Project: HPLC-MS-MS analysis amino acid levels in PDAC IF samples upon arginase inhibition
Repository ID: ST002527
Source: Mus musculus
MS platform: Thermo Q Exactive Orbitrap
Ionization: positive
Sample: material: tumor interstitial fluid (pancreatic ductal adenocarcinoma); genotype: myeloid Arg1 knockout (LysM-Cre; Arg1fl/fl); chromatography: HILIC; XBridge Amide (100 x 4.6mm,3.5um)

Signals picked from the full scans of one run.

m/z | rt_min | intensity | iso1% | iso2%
251.077 | 6.29 | 6.2e4 | - | -
261.073 | 6.29 | 5.3e4 | - | -
422.194 | 6.29 | 5.3e4 | - | -
140.010 | 6.29 | 4.9e4 | - | -
498.224 | 6.29 | 4.7e4 | - | -
265.080 | 6.29 | 3.6e4 | - | -
434.312 | 6.32 | 7.5e5 | - | -
393.285 | 6.32 | 7.5e5 | 25 | -
141.113 | 6.32 | 7.3e5 | - | -
199.001 | 6.32 | 6.6e5 | 5 | 49
414.214 | 6.32 | 3.8e5 | - | -
116.794 | 6.32 | 3.0e5 | - | -
353.232 | 6.32 | 2.8e5 | 20 | -
404.206 | 6.32 | 2.4e5 | - | -
216.159 | 6.32 | 2.4e5 | - | -
198.052 | 6.32 | 1.9e5 | - | -
165.051 | 6.32 | 1.9e5 | - | -
198.149 | 6.32 | 1.8e5 | - | -
494.811 | 6.32 | 1.5e5 | 33 | -
101.095 | 6.32 | 1.3e5 | - | -
139.915 | 6.32 | 1.3e5 | - | -
335.221 | 6.32 | 1.2e5 | - | -
388.268 | 6.32 | 1.2e5 | - | -
122.964 | 6.32 | 1.1e5 | - | -
376.259 | 6.32 | 9.4e4 | - | -
254.115 | 6.32 | 8.7e4 | - | -
89.057 | 6.32 | 8.1e4 | - | -
101.093 | 6.32 | 7.5e4 | - | -
89.059 | 6.32 | 7.0e4 | - | -
240.028 | 6.32 | 6.8e4 | - | -
483.263 | 6.32 | 6.3e4 | - | -
117.044 | 6.32 | 5.6e4 | - | -
222.054 | 6.32 | 5.2e4 | - | -
202.994 | 6.32 | 4.9e4 | - | -
206.077 | 6.32 | 4.9e4 | - | -
183.061 | 6.32 | 4.5e4 | - | -
139.050 | 6.32 | 3.8e4 | - | -
270.169 | 6.32 | 3.8e4 | - | -
460.772 | 6.32 | 3.7e4 | - | -
169.133 | 6.32 | 3.6e4 | - | -
151.086 | 6.32 | 3.4e4 | - | -
122.289 | 6.32 | 3.3e4 | - | -
223.117 | 6.32 | 3.2e4 | - | -
332.242 | 6.34 | 7.3e5 | 19 | -
274.212 | 6.34 | 2.4e5 | - | -
423.153 | 6.34 | 1.2e5 | - | -
121.051 | 6.34 | 8.2e4 | - | -
238.141 | 6.34 | 5.1e4 | - | -
307.267 | 6.34 | 4.5e4 | - | -
236.915 | 6.34 | 4.4e4 | - | -
317.210 | 6.34 | 4.4e4 | - | -
337.143 | 6.34 | 4.0e4 | - | -
167.074 | 6.34 | 3.2e4 | - | -
265.179 | 6.37 | 3.9e5 | - | -
372.285 | 6.37 | 2.5e5 | - | -
339.275 | 6.37 | 1.7e5 | 25 | -
430.338 | 6.37 | 1.5e5 | - | -
274.201 | 6.37 | 1.4e5 | - | -
248.196 | 6.37 | 8.0e4 | - | -
476.228 | 6.37 | 6.2e4 | - | -
418.175 | 6.37 | 6.0e4 | - | -
420.191 | 6.37 | 5.5e4 | - | -
480.795 | 6.37 | 3.7e4 | - | -
150.058 | 6.39 | 2.9e5 | - | -
315.238 | 6.39 | 2.0e5 | - | -
188.014 | 6.39 | 1.6e5 | - | -
429.318 | 6.39 | 1.2e5 | - | -
247.107 | 6.39 | 1.1e5 | - | -
172.040 | 6.39 | 8.2e4 | - | -
410.337 | 6.39 | 7.9e4 | - | -
300.946 | 6.39 | 7.8e4 | - | -
315.134 | 6.39 | 7.5e4 | - | -
161.992 | 6.39 | 7.4e4 | - | -
458.782 | 6.39 | 6.6e4 | - | -
111.044 | 6.39 | 5.9e4 | - | -
456.131 | 6.39 | 5.2e4 | - | -
203.150 | 6.42 | 7.0e5 | 10 | -
218.943 | 6.42 | 5.1e5 | - | -
128.070 | 6.42 | 4.7e5 | - | -
145.097 | 6.42 | 3.8e5 | - | -
138.938 | 6.42 | 3.5e5 | - | -
202.969 | 6.42 | 3.3e5 | - | -
234.917 | 6.42 | 2.4e5 | - | -
208.111 | 6.42 | 1.4e5 | - | -
184.108 | 6.42 | 9.4e4 | - | -
140.143 | 6.42 | 9.0e4 | - | -
316.233 | 6.42 | 9.0e4 | - | -
316.920 | 6.42 | 6.3e4 | - | -
246.784 | 6.42 | 5.4e4 | - | -
393.246 | 6.42 | 5.4e4 | - | -
96.081 | 6.42 | 4.5e4 | - | -
172.147 | 6.44 | 8.8e5 | 14 | -
90.055 | 6.44 | 8.5e5 | - | -
129.138 | 6.44 | 7.3e5 | 10 | -
116.070 | 6.44 | 6.8e5 | - | -
163.133 | 6.44 | 2.8e5 | - | -
426.320 | 6.44 | 2.2e5 | 32 | -
136.112 | 6.44 | 1.4e5 | - | -
380.255 | 6.44 | 1.3e5 | - | -
217.104 | 6.44 | 6.5e4 | - | -
180.159 | 6.44 | 6.3e4 | - | -
140.108 | 6.44 | 5.4e4 | - | -
200.023 | 6.44 | 4.1e4 | - | -
120.081 | 6.44 | 3.2e4 | - | -
183.053 | 6.46 | 9.7e5 | 13 | 7
393.285 | 6.46 | 5.9e5 | 19 | -
167.079 | 6.46 | 5.5e5 | - | -
473.263 | 6.46 | 5.4e5 | - | -
414.215 | 6.46 | 5.2e5 | - | -
304.299 | 6.46 | 4.9e5 | - | -
387.213 | 6.46 | 4.5e5 | - | -
415.209 | 6.46 | 1.8e5 | - | -
432.237 | 6.46 | 1.7e5 | - | -
170.110 | 6.46 | 1.7e5 | - | -
172.197 | 6.46 | 1.6e5 | - | -
153.138 | 6.46 | 1.6e5 | - | -
475.324 | 6.46 | 1.2e5 | - | -
142.159 | 6.46 | 1.1e5 | - | -
321.130 | 6.46 | 7.8e4 | - | -
116.891 | 6.46 | 7.7e4 | - | -
401.109 | 6.46 | 7.2e4 | - | -
394.342 | 6.46 | 5.3e4 | - | -
330.227 | 6.46 | 5.2e4 | - | -
195.135 | 6.46 | 4.9e4 | - | -
236.128 | 6.46 | 4.5e4 | - | -
141.138 | 6.48 | 7.9e5 | 10 | -
216.220 | 6.48 | 7.6e5 | 12 | -
127.123 | 6.48 | 6.9e5 | 7 | -
228.220 | 6.48 | 6.6e5 | - | -
379.127 | 6.48 | 5.8e5 | 16 | -
227.211 | 6.48 | 3.9e5 | - | -
154.097 | 6.48 | 3.6e5 | - | -
84.081 | 6.48 | 3.5e5 | - | -
81.988 | 6.48 | 2.5e5 | - | -
396.154 | 6.48 | 2.4e5 | - | -
227.213 | 6.48 | 2.4e5 | - | -
184.181 | 6.48 | 2.0e5 | - | -
417.083 | 6.48 | 1.8e5 | - | -
227.207 | 6.48 | 1.3e5 | - | -
140.082 | 6.48 | 1.3e5 | - | -
277.104 | 6.48 | 1.2e5 | - | -
113.071 | 6.48 | 1.0e5 | - | -
224.270 | 6.48 | 8.9e4 | - | -
234.049 | 6.48 | 8.3e4 | - | -
314.243 | 6.48 | 7.8e4 | - | -
83.058 | 6.48 | 7.1e4 | - | -
478.196 | 6.48 | 7.0e4 | - | -
233.077 | 6.48 | 6.8e4 | - | -
319.163 | 6.48 | 6.5e4 | - | -
171.224 | 6.48 | 6.1e4 | - | -
288.178 | 6.48 | 5.8e4 | - | -
284.185 | 6.48 | 5.1e4 | - | -
465.260 | 6.48 | 4.9e4 | - | -
332.322 | 6.48 | 4.8e4 | - | -
253.179 | 6.48 | 4.8e4 | - | -
170.092 | 6.48 | 4.8e4 | - | -
336.690 | 6.48 | 4.6e4 | - | -
196.181 | 6.48 | 4.4e4 | - | -
89.069 | 6.48 | 3.7e4 | - | -
166.097 | 6.48 | 3.7e4 | - | -
266.152 | 6.48 | 3.4e4 | - | -
176.091 | 6.48 | 3.2e4 | - | -
222.267 | 6.51 | 8.3e5 | - | -
267.206 | 6.51 | 2.9e5 | 21 | -
210.267 | 6.51 | 9.2e4 | - | -
250.024 | 6.51 | 7.5e4 | - | -
171.125 | 6.51 | 7.2e4 | - | -
194.982 | 6.51 | 7.0e4 | - | -
179.008 | 6.51 | 6.0e4 | - | -
160.181 | 6.51 | 5.9e4 | - | -
212.276 | 6.51 | 5.7e4 | - | -
147.162 | 6.51 | 5.1e4 | - | -
304.248 | 6.51 | 3.2e4 | - | -
255.977 | 6.53 | 3.8e5 | - | -
234.266 | 6.53 | 3.6e5 | - | -
198.196 | 6.53 | 3.3e5 | 15 | -
215.234 | 6.53 | 3.3e5 | - | -
240.003 | 6.53 | 3.1e5 | 11 | -
215.231 | 6.53 | 2.9e5 | - | -
60.064 | 6.53 | 2.3e5 | - | -
256.249 | 6.53 | 2.0e5 | - | -
282.167 | 6.53 | 1.8e5 | - | -
83.022 | 6.53 | 1.7e5 | - | -
203.063 | 6.53 | 1.6e5 | - | -
112.112 | 6.53 | 1.5e5 | - | -
215.237 | 6.53 | 1.1e5 | - | -
166.933 | 6.53 | 1.1e5 | - | -
321.059 | 6.53 | 9.3e4 | - | -
224.029 | 6.53 | 8.5e4 | - | -
231.218 | 6.53 | 8.3e4 | - | -
154.215 | 6.53 | 8.1e4 | - | -
215.240 | 6.53 | 7.9e4 | - | -
172.180 | 6.53 | 7.8e4 | - | -
314.279 | 6.53 | 7.7e4 | - | -
192.231 | 6.53 | 7.5e4 | - | -
227.241 | 6.53 | 7.4e4 | - | -
272.185 | 6.53 | 6.6e4 | - | -
243.217 | 6.53 | 6.1e4 | - | -
257.975 | 6.53 | 6.1e4 | - | -
231.067 | 6.53 | 6.0e4 | - | -
115.123 | 6.53 | 5.7e4 | - | -
497.478 | 6.53 | 5.5e4 | - | -
150.128 | 6.53 | 5.2e4 | - | -
284.233 | 6.53 | 4.7e4 | - | -
227.186 | 6.53 | 4.5e4 | - | -
376.342 | 6.53 | 4.2e4 | - | -
227.244 | 6.53 | 4.2e4 | - | -
313.936 | 6.53 | 4.0e4 | - | -
203.233 | 6.53 | 3.8e4 | - | -
82.026 | 6.53 | 3.7e4 | - | -
329.909 | 6.53 | 3.7e4 | - | -
257.233 | 6.53 | 3.5e4 | - | -
244.089 | 6.53 | 3.4e4 | - | -
164.935 | 6.56 | 6.9e5 | - | -
148.961 | 6.56 | 5.4e5 | - | -
298.141 | 6.56 | 3.4e5 | - | -
227.234 | 6.56 | 3.0e5 | - | -
170.129 | 6.56 | 3.0e5 | - | -
121.072 | 6.56 | 2.1e5 | - | -
132.987 | 6.56 | 2.0e5 | - | -
89.107 | 6.56 | 1.4e5 | - | -
227.238 | 6.56 | 1.2e5 | - | -
239.223 | 6.56 | 8.4e4 | - | -
183.149 | 6.56 | 7.7e4 | - | -
62.037 | 6.56 | 7.3e4 | - | -
331.988 | 6.56 | 7.1e4 | - | -
437.178 | 6.56 | 6.0e4 | - | -
227.182 | 6.56 | 6.0e4 | - | -
98.995 | 6.56 | 5.9e4 | - | -
221.261 | 6.56 | 5.7e4 | - | -
225.207 | 6.56 | 4.7e4 | - | -
219.040 | 6.56 | 4.5e4 | - | -
150.959 | 6.56 | 4.5e4 | - | -
158.170 | 6.56 | 4.1e4 | - | -
192.138 | 6.56 | 3.5e4 | - | -
156.113 | 6.56 | 3.2e4 | - | -
159.168 | 6.58 | 5.5e5 | - | -
242.186 | 6.58 | 1.3e5 | - | -
200.034 | 6.58 | 1.2e5 | - | -
262.758 | 6.58 | 8.6e4 | - | -
251.103 | 6.58 | 8.5e4 | - | -
159.162 | 6.58 | 7.5e4 | - | -
166.215 | 6.58 | 6.2e4 | - | -
352.295 | 6.58 | 6.2e4 | - | -
78.066 | 6.58 | 6.0e4 | - | -
184.133 | 6.58 | 4.5e4 | - | -
225.135 | 6.58 | 3.8e4 | - | -
229.229 | 6.60 | 3.4e5 | - | -
218.175 | 6.60 | 2.4e5 | 12 | -
202.144 | 6.60 | 1.5e5 | - | -
389.238 | 6.60 | 1.4e5 | - | -
143.154 | 6.60 | 8.8e4 | - | -
214.155 | 6.60 | 8.6e4 | - | -
210.197 | 6.60 | 7.9e4 | - | -
229.223 | 6.60 | 7.8e4 | - | -
320.181 | 6.60 | 7.1e4 | - | -
257.270 | 6.60 | 6.7e4 | - | -
156.102 | 6.60 | 6.7e4 | - | -
220.136 | 6.60 | 5.8e4 | - | -
153.102 | 6.60 | 5.5e4 | - | -
73.076 | 6.60 | 5.2e4 | - | -
320.716 | 6.60 | 4.3e4 | - | -
153.065 | 6.60 | 4.2e4 | - | -
378.854 | 6.60 | 4.0e4 | - | -
218.007 | 6.60 | 3.9e4 | - | -
283.103 | 6.60 | 3.7e4 | - | -
138.091 | 6.60 | 3.7e4 | - | -
139.123 | 6.63 | 6.9e5 | - | -
401.239 | 6.63 | 2.1e5 | - | -
186.828 | 6.63 | 1.0e5 | - | -
209.161 | 6.63 | 8.5e4 | - | -
188.825 | 6.63 | 7.3e4 | - | -
267.218 | 6.63 | 6.8e4 | - | -
244.786 | 6.63 | 6.1e4 | - | -
371.228 | 6.63 | 6.1e4 | - | -
269.269 | 6.63 | 5.6e4 | - | -
158.172 | 6.63 | 4.6e4 | - | -
248.163 | 6.63 | 3.8e4 | - | -
125.082 | 6.63 | 3.3e4 | - | -
190.823 | 6.63 | 3.3e4 | - | -
439.112 | 6.63 | 3.2e4 | - | -
304.211 | 6.65 | 2.5e5 | 16 | -
253.227 | 6.65 | 2.2e5 | - | -
170.854 | 6.65 | 8.6e4 | - | -
227.204 | 6.65 | 7.4e4 | - | -
180.138 | 6.65 | 6.1e4 | - | -
176.935 | 6.65 | 5.7e4 | - | -
250.935 | 6.65 | 5.2e4 | - | -
206.152 | 6.65 | 4.6e4 | - | -
342.878 | 6.65 | 4.4e4 | - | -
151.061 | 6.65 | 4.4e4 | - | -
332.181 | 6.65 | 4.0e4 | - | -
114.893 | 6.67 | 4.0e5 | - | -
160.133 | 6.67 | 3.4e5 | - | -
230.175 | 6.67 | 1.3e5 | - | -
126.128 | 6.67 | 1.0e5 | - | -
206.115 | 6.70 | 2.6e5 | - | -
286.212 | 6.70 | 2.0e5 | 18 | -
269.222 | 6.70 | 1.6e5 | - | -
169.133 | 6.70 | 1.5e5 | - | -
172.851 | 6.70 | 7.8e4 | - | -
234.961 | 6.70 | 6.8e4 | - | -
268.946 | 6.70 | 6.0e4 | - | -
244.071 | 6.70 | 5.9e4 | - | -
206.946 | 6.70 | 5.7e4 | - | -
157.133 | 6.70 | 5.7e4 | - | -
309.253 | 6.70 | 5.5e4 | - | -
189.088 | 6.70 | 5.0e4 | - | -
252.007 | 6.70 | 4.9e4 | - | -
220.132 | 6.70 | 4.6e4 | - | -
326.904 | 6.70 | 4.4e4 | - | -
153.065 | 6.70 | 3.7e4 | - | -
88.112 | 6.70 | 3.6e4 | - | -
191.061 | 6.70 | 3.4e4 | - | -
181.028 | 6.72 | 2.5e5 | - | -
78.956 | 6.72 | 7.9e4 | - | -
252.971 | 6.72 | 7.7e4 | - | -
190.971 | 6.72 | 5.8e4 | - | -
266.234 | 6.72 | 5.6e4 | - | -
174.131 | 6.72 | 4.0e4 | - | -
200.004 | 6.72 | 3.8e4 | - | -
130.065 | 6.72 | 3.6e4 | - | -
122.081 | 6.75 | 8.8e5 | - | -
378.070 | 6.75 | 1.5e5 | - | -
94.929 | 6.75 | 1.2e5 | - | -
258.170 | 6.75 | 1.1e5 | - | -
258.108 | 6.75 | 7.2e4 | - | -
160.901 | 6.75 | 7.1e4 | - | -
473.263 | 6.75 | 7.1e4 | - | -
395.085 | 6.75 | 6.9e4 | - | -
179.131 | 6.75 | 6.8e4 | - | -
412.112 | 6.75 | 6.6e4 | - | -
140.126 | 6.75 | 6.3e4 | - | -
270.982 | 6.75 | 6.0e4 | - | -
304.299 | 6.75 | 5.6e4 | - | -
191.008 | 6.75 | 5.4e4 | - | -
176.875 | 6.75 | 5.0e4 | - | -
394.288 | 6.75 | 4.5e4 | - | -
226.190 | 6.75 | 4.5e4 | - | -
144.927 | 6.75 | 4.2e4 | - | -
140.002 | 6.75 | 3.7e4 | - | -
155.087 | 6.75 | 3.5e4 | - | -
218.943 | 6.77 | 7.1e5 | 5 | 15
234.917 | 6.77 | 2.9e5 | - | -
165.051 | 6.77 | 2.5e5 | - | -
115.050 | 6.77 | 1.8e5 | - | -
264.053 | 6.77 | 1.6e5 | - | -
317.055 | 6.77 | 1.1e5 | - | -
199.999 | 6.77 | 9.9e4 | - | -
300.946 | 6.77 | 8.7e4 | - | -
284.972 | 6.77 | 7.7e4 | - | -
316.919 | 6.77 | 7.6e4 | - | -
242.211 | 6.77 | 6.5e4 | - | -
280.153 | 6.77 | 6.2e4 | - | -
316.161 | 6.77 | 6.0e4 | - | -
222.054 | 6.77 | 6.0e4 | - | -
206.077 | 6.77 | 5.8e4 | - | -
286.956 | 6.77 | 5.0e4 | - | -
271.237 | 6.77 | 5.0e4 | - | -
101.107 | 6.77 | 4.9e4 | - | -
222.005 | 6.77 | 4.6e4 | - | -
167.048 | 6.77 | 4.0e4 | - | -
334.082 | 6.77 | 3.7e4 | - | -
136.062 | 6.79 | 4.5e5 | - | -
232.202 | 6.79 | 3.8e5 | 11 | -
186.995 | 6.79 | 2.5e5 | - | -
217.097 | 6.79 | 1.9e5 | - | -
249.205 | 6.79 | 7.7e4 | - | -
323.161 | 6.79 | 7.0e4 | - | -
236.914 | 6.79 | 6.4e4 | - | -
161.992 | 6.79 | 6.2e4 | - | -
225.071 | 6.79 | 6.1e4 | - | -
180.987 | 6.79 | 5.5e4 | - | -
208.180 | 6.79 | 4.6e4 | - | -
134.167 | 6.79 | 4.2e4 | - | -
204.967 | 6.79 | 3.6e4 | - | -
197.128 | 6.79 | 3.4e4 | - | -
211.273 | 6.82 | 5.9e5 | - | -
284.125 | 6.82 | 5.8e5 | - | -
202.969 | 6.82 | 5.2e5 | - | -
163.109 | 6.82 | 3.9e5 | - | -
201.065 | 6.82 | 2.6e5 | - | -
184.063 | 6.82 | 2.2e5 | - | -
227.970 | 6.82 | 1.1e5 | - | -
340.188 | 6.82 | 1.0e5 | - | -
226.082 | 6.82 | 9.7e4 | - | -
213.159 | 6.82 | 9.6e4 | - | -
102.091 | 6.82 | 7.6e4 | - | -
234.939 | 6.82 | 6.5e4 | - | -
237.205 | 6.82 | 6.0e4 | - | -
244.249 | 6.82 | 5.7e4 | - | -
404.141 | 6.82 | 5.3e4 | - | -
339.274 | 6.82 | 5.3e4 | - | -
269.100 | 6.82 | 4.6e4 | - | -
490.284 | 6.82 | 4.4e4 | - | -
255.206 | 6.82 | 4.3e4 | - | -
237.979 | 6.82 | 3.2e4 | - | -
181.009 | 6.84 | 5.9e5 | - | -
178.072 | 6.84 | 5.4e5 | - | -
175.999 | 6.84 | 4.6e5 | - | -
